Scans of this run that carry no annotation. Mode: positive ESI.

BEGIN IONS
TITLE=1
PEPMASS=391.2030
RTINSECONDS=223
215.118 100
145.077 97
197.108 91
371.146 62
171.095 55
355.192 39
223.127 39
185.108 37
209.107 36
199.118 33
END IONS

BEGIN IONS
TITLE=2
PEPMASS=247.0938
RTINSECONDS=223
129.046 100
119.061 58
220.089 47
130.040 25
102.033 20
221.093 13
132.067 13
120.059 12
159.092 11
147.056 11
END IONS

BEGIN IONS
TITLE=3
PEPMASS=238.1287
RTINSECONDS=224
223.112 100
145.079 69
224.112 32
149.026 29
236.098 25
209.098 23
210.104 23
160.090 22
132.072 20
131.060 20
END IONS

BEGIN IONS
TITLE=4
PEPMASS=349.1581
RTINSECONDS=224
174.069 100
131.060 74
301.143 69
119.060 63
247.103 63
274.060 57
261.119 53
171.096 50
275.140 48
132.068 48
END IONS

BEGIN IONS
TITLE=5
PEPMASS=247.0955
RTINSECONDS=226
129.046 100
119.061 62
220.089 42
130.043 19
102.034 10
221.089 10
147.055 9
144.055 7
145.077 6
171.093 6
END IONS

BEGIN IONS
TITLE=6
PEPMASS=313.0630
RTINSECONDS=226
269.081 100
270.084 17
198.069 11
161.071 4
252.119 4
273.113 4
119.061 4
223.076 3
117.973 3
291.103 3
END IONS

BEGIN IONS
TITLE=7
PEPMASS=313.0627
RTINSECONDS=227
269.080 100
198.066 61
270.087 18
271.096 17
171.094 13
299.096 12
273.113 12
287.100 9
143.061 9
180.066 8
END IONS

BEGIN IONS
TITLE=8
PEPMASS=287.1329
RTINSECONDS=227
247.100 100
215.120 35
285.165 35
153.090 24
133.076 21
245.083 21
125.098 17
131.061 17
111.082 15
173.110 14
END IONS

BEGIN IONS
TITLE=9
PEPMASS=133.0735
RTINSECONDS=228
133.076 100
131.062 14
92.048 12
118.053 6
92.883 3
92.089 2
130.041 2
58.888 2
113.926 2
94.064 2
END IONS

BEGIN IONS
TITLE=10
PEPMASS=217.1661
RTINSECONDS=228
145.077 100
132.960 20
146.081 16
119.064 8
159.095 7
160.099 7
132.068 7
159.024 6
142.955 6
129.052 5
END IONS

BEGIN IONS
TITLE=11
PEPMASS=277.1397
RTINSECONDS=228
131.061 100
159.092 43
157.077 28
275.131 17
132.064 15
104.050 10
119.063 6
160.097 5
158.081 4
248.101 4
END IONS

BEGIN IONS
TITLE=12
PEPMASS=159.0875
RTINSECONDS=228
132.069 100
131.059 43
145.078 24
119.062 19
146.082 17
133.075 13
98.971 11
125.080 10
126.060 10
118.064 9
END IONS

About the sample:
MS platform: impact
Study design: Marine sea surface water and sea spray aerosol samples were collected over a period of weeks in a mesocosm-type study (CAICE). Surface water was extracted on C18 or carbon (CARB) solid-phase filters and compared with aerosol samples by LC-MS.
Sample: material: sea spray aerosol; method: injection 5 uL; extract: aerosol headspace collection
Title: CAICE CARB C18 Aerosol Headspace Samples Maxis Impact LCMS Runs
Keywords: CAICE
